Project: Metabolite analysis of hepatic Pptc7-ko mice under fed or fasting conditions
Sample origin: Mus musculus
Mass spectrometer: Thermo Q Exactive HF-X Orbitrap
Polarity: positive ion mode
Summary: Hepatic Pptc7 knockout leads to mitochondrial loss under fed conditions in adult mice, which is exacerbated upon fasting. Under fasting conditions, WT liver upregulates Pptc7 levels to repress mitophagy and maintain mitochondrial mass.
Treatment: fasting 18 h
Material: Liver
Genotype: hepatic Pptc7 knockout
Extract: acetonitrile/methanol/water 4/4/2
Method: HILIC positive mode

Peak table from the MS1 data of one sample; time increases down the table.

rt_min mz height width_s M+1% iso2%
10.56 261.144 3.2e5 4 - -
10.57 174.112 5.6e5 5 - -
10.57 374.217 4.2e5 7 - -
10.58 251.069 3.3e6 4 - -
10.58 479.150 1.2e6 4 21 -
10.58 832.114 1.1e6 3 27 -
10.58 283.083 1.0e6 4 - -
10.58 199.101 9.7e5 4 - -
10.58 441.141 8.1e5 3 - -
10.58 328.175 7.3e5 8 23 -
10.58 497.139 4.8e5 4 - -
10.58 259.085 4.8e5 5 - -
10.58 289.118 4.4e5 3 - -
10.58 220.105 4.2e5 3 - -
10.58 230.322 4.1e5 5 - -
10.58 229.867 3.9e5 4 - -
10.58 215.096 3.8e5 4 - -
10.58 320.090 3.6e5 5 - -
10.58 95.061 3.5e5 7 - -
10.58 208.087 3.1e5 4 - -
10.58 174.031 3.0e5 3 - -
10.59 169.986 3.7e6 3 - -
10.59 272.123 3.4e6 5 13 -
10.59 116.071 2.1e6 6 - -
10.59 184.090 1.8e6 4 - -
10.59 105.043 1.7e6 7 - -
10.59 361.164 1.4e6 6 9 -
10.59 379.121 1.2e6 3 - -
10.59 228.098 1.0e6 4 - -
10.59 211.012 8.5e5 2 - -
10.59 229.129 8.3e5 4 - -
10.59 228.080 6.7e5 4 - -
10.59 255.097 6.3e5 7 - -
10.59 411.163 5.5e5 2 - -
10.59 688.272 5.1e5 2 - -
10.59 243.091 4.9e5 5 - -
10.59 159.076 4.3e5 5 - -
10.59 806.568 3.9e5 7 48 -
10.59 227.114 3.6e5 7 - -
10.59 277.096 3.3e5 6 - -
10.59 156.042 3.1e5 6 - -
10.60 127.032 3.0e6 4 6 -
10.60 229.088 2.7e6 4 17 -
10.60 245.083 1.2e6 4 - -
10.60 154.134 1.1e6 5 - -
10.60 246.090 1.0e6 5 - -
10.60 381.137 8.1e5 3 17 -
10.60 201.117 4.4e5 4 - -
10.60 168.113 3.9e5 4 - -
10.60 349.099 3.7e5 3 - -
10.60 114.091 3.6e5 9 - -
10.60 473.163 3.3e5 3 - -
10.60 212.103 2.9e5 6 - -
10.60 541.205 1.9e6 3 30 -
10.60 231.093 1.9e6 5 - -
10.60 303.111 1.6e6 4 14 -
10.60 305.127 1.5e6 4 - -
10.60 347.149 7.0e5 3 - -
10.60 185.098 4.8e5 4 - -
10.60 232.117 4.6e5 5 - -
10.60 192.123 4.1e5 6 - -
10.60 273.137 3.5e5 4 - -
10.60 293.109 2.9e5 2 - -
10.61 519.222 1.0e6 4 34 -
10.61 334.098 7.6e5 4 25 -
10.61 789.166 4.6e5 3 - -
10.62 151.053 3.4e6 4 - -
10.62 328.090 2.0e6 4 14 -
10.62 582.060 1.8e6 3 19 -
10.62 111.027 1.7e6 4 - -
10.62 301.096 1.1e6 4 - -
10.62 601.243 9.3e5 3 35 -
10.62 349.117 6.0e5 7 - -
10.62 404.227 5.8e5 6 - -
10.62 617.208 5.6e5 3 - -
10.62 623.225 5.6e5 3 - -
10.62 291.098 4.6e5 4 - -
10.62 437.101 4.3e5 3 - -
10.62 420.106 4.3e5 4 - -
10.62 322.185 4.0e5 4 - -
10.62 871.187 3.9e5 3 - -
10.62 345.187 3.7e5 3 - -
10.62 290.455 3.3e5 4 - -
10.62 110.310 3.1e5 4 - -
10.62 694.379 3.1e5 4 76 -
10.62 291.348 3.0e5 4 - -
10.62 288.928 2.8e5 4 - -
10.63 215.102 2.5e6 4 12 -
10.63 579.261 2.3e6 3 29 -
10.63 274.110 2.0e6 5 12 -
10.63 212.095 1.6e6 5 - -
10.63 849.205 1.4e6 3 32 -
10.63 562.093 1.3e6 4 20 -
10.63 348.069 9.1e5 3 - -
10.63 111.024 8.8e5 4 - -
10.63 772.472 8.6e5 4 49 -
10.63 273.108 7.4e5 4 - -
10.63 758.568 6.5e5 7 - -
10.63 100.076 3.9e5 14 - -
10.63 558.243 3.8e5 3 - -
10.63 133.043 3.3e5 3 - -
10.63 78.055 2.9e5 4 - -
10.64 161.092 3.6e6 4 7 -
10.64 188.004 1.3e6 4 - -
10.64 368.111 1.2e6 4 - -
10.64 267.095 3.5e5 5 - -
10.64 357.174 2.9e5 4 - -
10.65 717.107 3.4e6 3 27 -
10.65 227.102 2.6e6 4 10 -
10.65 897.215 2.3e6 3 29 -
10.65 919.195 3.9e5 2 - -
10.65 393.168 3.7e5 6 - -
10.65 182.084 3.3e5 3 - -
10.65 247.094 3.2e5 5 - -
10.65 245.113 3.1e5 3 - -
10.66 630.070 2.4e6 4 19 -
10.66 132.066 1.5e6 5 - -
10.66 266.123 1.3e6 4 - -
10.66 344.090 7.3e5 3 - -
10.66 157.061 5.6e5 10 - -
10.66 625.114 4.7e5 4 - -
10.66 174.087 4.3e5 4 - -
10.66 98.060 4.0e5 5 - -
10.66 248.112 3.3e5 3 - -
10.66 115.050 2.9e5 2 - -
10.67 309.128 2.4e6 4 11 -
10.67 144.065 2.3e6 4 - -
10.67 405.009 2.1e6 3 - -
10.67 90.055 1.7e6 3 - -
10.67 168.065 9.9e5 3 - -
10.67 126.055 9.0e5 4 - -
10.67 96.045 8.7e5 4 - -
10.67 422.035 7.5e5 3 - -
10.67 233.124 7.2e5 3 - -
10.67 358.185 5.7e5 8 - -
10.67 318.166 5.5e5 4 - -
10.67 386.068 5.3e5 4 - -
10.67 597.218 4.0e5 4 - -
10.67 291.119 3.9e5 2 - -
10.67 382.170 3.2e5 5 - -
10.67 288.191 3.1e5 4 - -
10.67 426.991 2.9e5 4 - -
10.67 315.129 2.8e5 3 - -
10.68 937.153 8.4e5 3 45 -
10.68 76.021 4.6e5 3 - -
10.68 97.029 3.7e5 3 - -
10.69 809.521 8.4e5 7 65 -
10.69 470.143 6.3e5 5 - -
10.69 712.092 4.8e5 2 - -
10.69 190.126 4.3e5 4 - -
10.69 225.053 4.1e5 6 - -
10.69 303.137 3.9e5 8 - -
10.69 247.166 3.5e5 4 - -
10.69 168.032 3.1e5 3 - -
10.70 754.157 1.8e6 3 25 -
10.70 306.075 8.2e5 5 - -
10.70 290.080 4.0e5 4 - -
10.70 322.069 3.3e5 6 - -
10.71 308.440 1.3e6 4 - -
10.71 307.737 9.7e5 3 - -
10.71 291.064 6.4e5 5 - -
10.71 309.419 5.7e5 5 - -
10.71 306.771 5.3e5 5 - -
10.71 245.059 5.1e5 5 - -
10.71 116.017 2.9e5 3 - -
10.72 203.139 3.6e6 6 11 -
10.72 233.059 2.4e6 5 8 -
10.72 346.046 1.4e6 5 - -
10.72 162.022 1.4e6 5 - -
10.72 177.032 6.7e5 5 - -
10.72 76.022 6.5e5 5 - -
10.72 653.121 4.2e5 4 - -
10.72 142.032 3.7e5 5 - -
10.72 310.113 3.5e5 5 - -
10.72 100.022 1.3e6 5 - -
10.72 637.157 1.0e6 4 31 -
10.72 131.047 8.9e5 5 - -
10.72 80.050 5.5e5 7 - -
10.72 181.044 4.3e5 3 - -
10.72 613.158 4.2e5 3 - -
10.72 159.065 3.3e5 6 - -
10.73 102.055 1.9e6 6 - -
10.73 659.137 4.6e5 6 - -
10.73 302.054 4.4e5 5 - -
10.73 340.081 2.9e5 6 - -
10.74 147.514 9.7e5 4 - -
10.74 146.640 9.3e5 5 - -
10.74 125.071 6.7e5 6 - -
10.74 790.103 6.7e5 4 - -
10.74 130.414 4.2e5 4 - -
10.74 129.687 4.0e5 4 - -
10.74 334.185 3.7e5 5 - -
10.74 107.061 3.0e5 7 - -
10.75 161.092 1.8e6 4 - -
10.76 169.058 2.1e6 5 - -
10.76 111.092 3.7e5 54 - -
10.76 166.053 2.9e5 2 - -
10.77 190.118 2.7e6 5 12 -
10.77 90.055 1.3e6 6 - -
10.77 292.175 1.3e6 7 - -
